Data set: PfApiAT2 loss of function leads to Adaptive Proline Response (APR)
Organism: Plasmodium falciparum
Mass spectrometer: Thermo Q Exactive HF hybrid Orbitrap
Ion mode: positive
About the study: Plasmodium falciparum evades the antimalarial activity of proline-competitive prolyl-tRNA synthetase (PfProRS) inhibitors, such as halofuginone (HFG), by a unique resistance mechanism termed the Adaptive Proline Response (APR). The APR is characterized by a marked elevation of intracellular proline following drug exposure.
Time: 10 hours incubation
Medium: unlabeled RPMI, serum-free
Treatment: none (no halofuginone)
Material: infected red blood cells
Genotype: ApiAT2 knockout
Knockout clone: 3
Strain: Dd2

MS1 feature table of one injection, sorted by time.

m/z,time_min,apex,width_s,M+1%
469.360,5.21,2.5e5,6,45
87.055,5.21,2.5e5,20,-
118.065,5.26,8.9e5,14,-
114.092,5.26,3.6e5,25,-
495.404,5.26,2.6e5,3,27
125.071,5.27,4.4e5,17,-
283.175,5.27,6.2e5,10,-
305.156,5.27,2.8e5,9,14
300.201,5.27,6.3e5,10,-
653.141,5.29,6.9e5,18,-
505.389,5.29,4.0e5,6,64
146.165,5.30,4.0e5,1,-
214.081,5.30,3.5e5,51,-
202.216,5.30,2.6e5,1,-
150.055,5.30,2.1e5,3,-
101.071,5.31,4.8e5,7,-
80.948,5.31,3.0e5,15,-
130.159,5.32,1.2e6,1,-
146.081,5.33,4.0e5,14,11
118.086,5.33,2.3e5,20,-
83.060,5.37,4.5e5,6,-
535.300,5.38,1.0e6,3,30
217.107,5.38,3.7e5,31,16
491.374,5.38,3.3e5,4,54
249.184,5.38,2.3e5,23,-
214.100,5.38,2.2e5,6,-
182.985,5.39,1.2e6,1,-
141.958,5.39,7.2e5,1,-
172.956,5.39,4.1e5,1,-
98.512,5.39,3.3e5,1,-
159.969,5.39,3.2e5,1,-
131.930,5.39,2.4e5,1,-
493.292,5.40,6.3e5,3,33
511.303,5.40,5.0e5,3,29
475.281,5.40,3.6e5,3,35
550.628,5.40,3.4e5,5,49
339.289,5.40,3.2e5,3,27
338.341,5.42,2.2e5,2,23
467.276,5.44,7.7e5,3,23
485.287,5.44,5.4e5,3,26
313.273,5.44,4.0e5,3,26
449.266,5.44,3.7e5,3,29
527.402,5.44,4.6e5,5,63
774.540,5.45,1.1e6,3,49
83.615,5.45,3.4e5,3,-
137.046,5.45,1.2e6,1,6
182.985,5.45,6.1e5,1,-
98.512,5.45,4.6e5,1,-
141.958,5.45,3.8e5,2,-
172.956,5.45,3.0e5,1,-
110.020,5.45,2.6e5,1,-
124.087,5.46,1.3e6,9,-
214.079,5.46,3.0e5,59,-
83.616,5.47,5.7e5,3,-
788.519,5.47,3.1e5,6,-
83.728,5.47,2.5e5,4,-
748.525,5.48,1.4e6,3,49
98.512,5.49,3.2e5,1,-
738.542,5.49,3.0e5,3,48
80.502,5.49,2.1e5,2,-
790.536,5.50,9.5e5,4,-
85.393,5.50,3.6e5,2,-
108.081,5.50,5.1e5,9,-
98.512,5.51,7.2e5,1,-
141.958,5.51,5.4e5,1,-
172.956,5.51,4.8e5,1,-
104.107,5.51,2.7e5,1,-
110.020,5.51,2.6e5,1,-
159.969,5.51,2.5e5,1,-
116.071,5.51,2.5e5,1,-
113.964,5.51,2.4e5,1,-
131.930,5.51,2.2e5,1,-
793.555,5.51,1.3e6,4,-
791.539,5.51,4.9e5,4,-
153.053,5.51,3.7e5,6,-
722.510,5.51,2.7e5,3,47
118.065,5.52,7.4e5,4,-
85.393,5.52,5.9e5,3,-
85.505,5.52,2.6e5,3,-
325.087,5.52,4.6e5,5,-
85.169,5.52,4.4e5,3,-
780.551,5.53,3.0e5,3,-
728.557,5.53,5.7e5,4,45
754.535,5.54,5.3e5,4,52
730.573,5.54,4.5e5,4,46
755.572,5.54,4.4e5,7,-
762.503,5.54,3.2e5,4,45
783.606,5.54,2.1e5,3,-
82.279,5.54,5.1e5,2,-
752.520,5.54,3.5e5,3,48
147.076,5.55,7.9e5,16,-
118.065,5.55,6.7e5,2,-
137.046,5.55,6.4e5,2,-
98.512,5.55,4.1e5,1,-
172.956,5.55,2.8e5,2,-
82.726,5.55,2.1e5,3,-
726.538,5.56,7.9e5,6,50
702.542,5.56,8.5e5,3,42
136.062,5.57,5.7e5,2,-
74.096,5.57,9.2e5,3,-
700.526,5.58,2.5e5,3,43
83.060,5.58,2.3e5,2,-
82.727,5.58,4.9e5,3,-
82.951,5.58,3.8e5,2,-
82.503,5.58,3.0e5,3,-
605.551,5.58,2.7e5,3,44
82.838,5.58,2.1e5,3,-
603.535,5.58,2.8e5,3,44
549.416,5.59,3.3e5,4,50
732.552,5.60,1.2e6,3,43
79.947,5.60,4.0e5,3,-
730.537,5.60,5.4e5,3,47
79.612,5.60,4.5e5,2,-
79.835,5.60,3.9e5,1,-
244.079,5.61,2.4e5,8,-
108.081,5.61,4.6e5,1,-
79.836,5.62,1.5e6,4,-
577.519,5.62,9.7e5,4,40
182.985,5.62,8.1e5,3,5
79.612,5.62,7.2e5,2,-
79.948,5.62,6.7e5,3,-
79.835,5.62,5.5e5,3,-
141.958,5.62,5.2e5,2,-
98.512,5.62,3.5e5,2,-
575.503,5.62,3.4e5,3,46
172.956,5.62,3.1e5,2,-
79.724,5.62,2.8e5,3,-
728.521,5.62,2.4e5,4,-
159.969,5.62,2.1e5,2,-
108.081,5.63,4.4e5,1,-
704.521,5.64,1.4e6,3,42
118.065,5.65,8.2e5,2,-
344.227,5.65,5.2e5,8,-
702.506,5.65,4.1e5,3,40
339.288,5.66,8.8e5,3,23
688.490,5.66,8.3e5,3,43
700.490,5.66,2.1e5,2,43
305.303,5.66,4.0e5,4,-
686.474,5.67,4.7e5,3,42
360.362,5.67,2.1e5,4,30
732.516,5.68,3.8e5,4,-
627.533,5.68,2.7e5,5,56
90.281,5.68,2.4e5,4,-
535.400,5.68,2.3e5,4,57
662.474,5.68,2.7e5,3,62
664.490,5.69,2.1e5,2,42
137.046,5.69,1.5e6,1,-
124.087,5.69,1.4e6,10,-
74.096,5.69,1.3e6,8,-
669.179,5.69,1.1e6,1,39
205.068,5.69,6.4e5,12,-
338.341,5.69,6.0e5,1,26
130.159,5.69,4.8e5,2,-
652.151,5.69,3.6e5,1,-
697.209,5.69,3.1e5,1,50
83.060,5.69,3.1e5,6,-
711.200,5.69,2.4e5,1,40
614.180,5.70,9.3e5,10,-
784.510,5.70,7.5e5,6,-
328.320,5.70,5.5e5,4,21
760.582,5.70,4.2e5,4,-
384.114,5.70,3.1e5,6,20
632.170,5.70,2.8e5,9,55
123.081,5.70,2.4e5,11,-
362.341,5.70,3.6e5,4,-
332.331,5.71,1.0e6,3,25
782.494,5.72,2.3e5,5,41
314.305,5.72,5.4e5,4,26
348.289,5.72,5.0e5,5,26
603.534,5.72,4.0e5,5,-
785.514,5.72,3.5e5,6,-
758.567,5.72,2.2e5,3,42
786.526,5.72,1.5e6,5,47
146.081,5.72,4.5e5,14,-
605.550,5.72,3.0e5,6,63
583.323,5.75,1.1e6,3,34
571.428,5.75,6.5e5,3,74
588.509,5.75,3.1e5,8,-
619.184,5.75,2.6e5,7,-
368.424,5.75,1.5e6,4,27
732.552,5.75,1.0e6,2,42
118.065,5.75,8.1e5,9,-
615.180,5.75,7.7e5,5,-
83.576,5.75,6.5e5,4,-
244.263,5.75,4.7e5,4,21
792.564,5.75,4.6e5,5,23
601.334,5.75,4.5e5,3,28
83.060,5.75,3.6e5,1,-
114.092,5.75,3.4e5,26,-
758.494,5.75,2.6e5,3,45
341.304,5.75,2.4e5,3,-
760.510,5.76,7.7e5,4,49
776.541,5.76,3.0e5,5,55
197.173,5.76,2.3e5,16,-
730.536,5.76,2.1e5,3,61
774.526,5.76,2.1e5,4,-
74.096,5.76,1.4e6,2,-
270.315,5.76,9.1e5,4,18
337.319,5.76,5.7e5,4,-
286.310,5.78,3.3e5,5,-
124.087,5.78,1.3e6,1,-
350.305,5.79,5.3e5,10,-
674.133,5.79,3.7e5,4,40
326.377,5.80,5.3e5,6,25
340.392,5.80,3.5e5,5,-
215.089,5.80,2.2e5,35,-
555.292,5.80,2.1e5,3,30
557.412,5.81,3.6e5,4,70
286.273,5.81,2.7e5,9,-
118.065,5.82,6.6e5,1,-
108.081,5.83,5.4e5,37,13
214.081,5.83,2.8e5,5,-
74.096,5.83,1.5e6,3,-
100.076,5.83,2.4e5,8,-
124.087,5.84,1.5e6,17,-
330.300,5.84,6.7e5,6,24
330.336,5.84,6.6e5,8,-
651.144,5.84,6.0e5,7,44
312.362,5.84,3.9e5,7,28
298.346,5.84,3.8e5,6,-
200.237,5.85,1.2e6,5,-
272.294,5.85,3.5e5,6,-
131.162,5.85,9.9e5,2,-
83.060,5.85,5.0e5,4,-
118.065,5.85,9.1e5,3,-
214.100,5.85,2.6e5,18,-
697.210,5.85,2.3e5,2,-
74.096,5.87,1.4e6,2,-
593.441,5.87,7.5e5,4,59
636.422,5.87,5.8e5,4,38
340.259,5.87,4.6e5,5,23
430.388,5.87,4.2e5,10,-
634.406,5.87,3.0e5,3,35
100.076,5.89,2.3e5,26,-
74.096,5.89,1.6e6,5,-
348.289,5.89,1.1e6,5,-
182.985,5.89,6.7e5,1,-
130.165,5.89,3.3e5,1,-
402.393,5.89,3.0e5,6,-
388.253,5.90,6.5e5,6,19
608.391,5.91,1.1e6,4,-
130.154,5.91,2.9e5,5,-
222.221,5.92,2.4e5,3,-
118.065,5.92,8.3e5,14,-
187.218,5.93,8.4e5,8,-
621.415,5.93,8.0e5,5,-
86.095,5.93,5.4e5,2,-
393.209,5.93,3.5e5,6,-
349.292,5.93,3.1e5,4,-
624.386,5.93,2.9e5,3,37
609.395,5.93,4.1e5,3,21
274.274,5.93,3.8e5,11,-
185.934,5.93,3.4e5,6,-
186.512,5.93,3.3e5,6,-
231.170,5.93,2.8e5,5,-
107.070,5.93,2.8e5,54,-
141.958,5.94,8.5e5,3,-
182.985,5.94,7.8e5,3,-
112.051,5.94,3.7e5,1,-
159.969,5.94,3.1e5,5,-
172.956,5.94,2.2e5,4,-
697.209,5.94,5.0e5,1,51
80.948,5.94,4.4e5,3,-
402.357,5.94,3.3e5,9,36
137.046,5.94,2.7e5,1,-
163.053,5.94,2.5e5,27,-
83.060,5.95,7.1e5,6,-
86.096,5.95,4.7e5,3,-
244.263,5.96,6.9e5,4,-
217.154,5.96,4.3e5,6,-
622.418,5.96,3.1e5,5,-
579.425,5.96,3.0e5,4,80
130.154,5.96,2.6e5,3,-
367.237,5.97,3.3e5,5,21
558.318,5.97,8.6e5,3,-
594.375,5.97,2.2e5,4,-
256.299,5.98,4.8e5,6,22
559.322,5.99,3.3e5,3,-
615.454,5.99,5.4e5,4,35
244.092,5.99,1.2e6,5,-
554.287,5.99,2.7e5,2,38
746.567,5.99,2.3e5,2,-
83.060,6.00,9.6e5,1,-
130.155,6.00,3.0e5,3,-
74.096,6.00,1.5e6,2,-
259.282,6.00,8.2e5,12,-
556.303,6.01,5.7e5,3,28
615.956,6.01,5.0e5,4,-
509.160,6.01,3.8e5,4,-
218.211,6.01,3.4e5,9,-
350.305,6.01,3.0e5,5,-
680.411,6.01,2.2e5,4,-
74.096,6.02,1.6e6,1,7
353.222,6.02,3.0e5,5,-
298.310,6.03,7.9e5,18,-
565.353,6.03,3.1e5,3,35
303.140,6.03,2.9e5,7,-
552.269,6.03,2.6e5,2,33
83.060,6.03,1.2e6,2,-
508.303,6.04,5.4e5,3,32
131.156,6.04,2.8e5,5,-
231.143,6.06,2.3e5,10,-
124.087,6.07,1.4e6,2,-
601.439,6.07,3.4e5,4,67
214.079,6.07,3.2e5,41,-
215.089,6.07,2.4e5,28,-
203.139,6.08,1.6e6,6,11
230.140,6.08,1.5e6,20,-
187.218,6.08,4.7e5,20,-
137.046,6.08,2.9e5,2,-
146.980,6.08,7.5e5,2,-
697.209,6.09,4.6e5,2,-
651.144,6.09,3.8e5,2,37
711.200,6.09,2.3e5,2,48
83.060,6.09,1.4e6,4,-
186.213,6.09,9.7e5,8,-
182.190,6.09,4.5e5,4,-
185.115,6.12,2.7e5,23,-
250.079,6.12,6.1e5,4,-
130.154,6.12,2.6e5,3,-
637.467,6.12,7.8e5,3,57
187.144,6.12,5.3e5,5,12
103.956,6.13,9.6e5,3,-
455.188,6.13,3.3e5,2,-
137.046,6.14,1.5e6,2,-
287.146,6.14,8.5e5,5,11
259.282,6.14,7.9e5,4,10
651.145,6.14,7.1e5,1,-
228.098,6.14,5.6e5,2,-
104.107,6.14,3.5e5,1,-
130.163,6.14,3.3e5,4,-
130.154,6.14,3.2e5,5,-
233.914,6.14,3.5e5,4,-
105.954,6.15,5.4e5,6,-
130.155,6.15,3.1e5,5,-
355.934,6.15,3.1e5,7,-
235.913,6.15,2.8e5,4,-
121.966,6.16,1.3e6,6,-
353.935,6.16,7.1e5,8,-
123.964,6.16,5.8e5,6,-
412.984,6.16,2.9e5,10,-
74.096,6.16,1.6e6,2,-
141.958,6.16,6.0e5,1,-
147.983,6.17,2.1e5,8,-
338.341,6.17,2.4e5,1,-
437.235,6.18,2.1e5,4,-
186.214,6.18,8.4e5,9,-
651.145,6.18,5.9e5,2,-
432.280,6.19,5.9e5,6,19
369.383,6.20,9.2e5,4,30
114.092,6.20,3.3e5,40,-
623.451,6.20,2.7e5,3,34
83.060,6.20,1.3e6,3,-
101.071,6.21,6.5e5,26,-
137.045,6.24,1.1e6,2,-
186.213,6.24,9.3e5,7,-
200.201,6.24,4.4e5,18,19
152.056,6.24,3.4e5,1,-
184.073,6.24,3.3e5,2,-
127.073,6.24,2.3e5,4,-
651.144,6.25,5.3e5,1,57
101.071,6.25,7.1e5,4,-
216.096,6.26,2.2e5,6,-
163.133,6.26,1.3e6,74,-
186.214,6.26,9.4e5,7,-
659.480,6.26,5.8e5,3,61
300.325,6.26,3.9e5,21,-
502.292,6.26,5.3e5,3,33
140.143,6.26,2.9e5,7,-
137.046,6.27,1.6e6,1,-
651.144,6.27,6.0e5,1,-
104.107,6.27,4.1e5,1,-
272.258,6.27,3.6e5,11,18
175.071,6.27,3.2e5,9,15
480.308,6.29,2.8e5,4,28
101.071,6.30,9.1e5,3,-
80.948,6.30,5.2e5,3,-
651.145,6.30,4.4e5,2,-
336.192,6.30,2.4e5,19,-
186.214,6.30,9.0e5,6,-
214.080,6.30,3.6e5,59,-
108.081,6.32,5.3e5,4,-
107.070,6.32,2.5e5,27,-
645.465,6.32,2.1e5,4,83
102.128,6.32,8.9e5,6,-
482.324,6.34,4.2e5,3,28
108.081,6.35,7.7e5,2,-
144.138,6.35,3.9e5,17,-
104.107,6.35,2.3e5,1,-
681.493,6.36,3.4e5,3,81
83.060,6.36,1.6e6,9,-
146.980,6.36,1.2e6,3,-
103.956,6.36,2.6e5,9,-
252.195,6.37,3.3e5,7,-
146.980,6.39,1.1e6,1,-
108.081,6.39,1.0e6,5,9
186.213,6.40,6.6e5,4,-
526.314,6.40,3.2e5,4,34
454.292,6.41,4.1e5,3,25
214.100,6.41,3.0e5,36,-
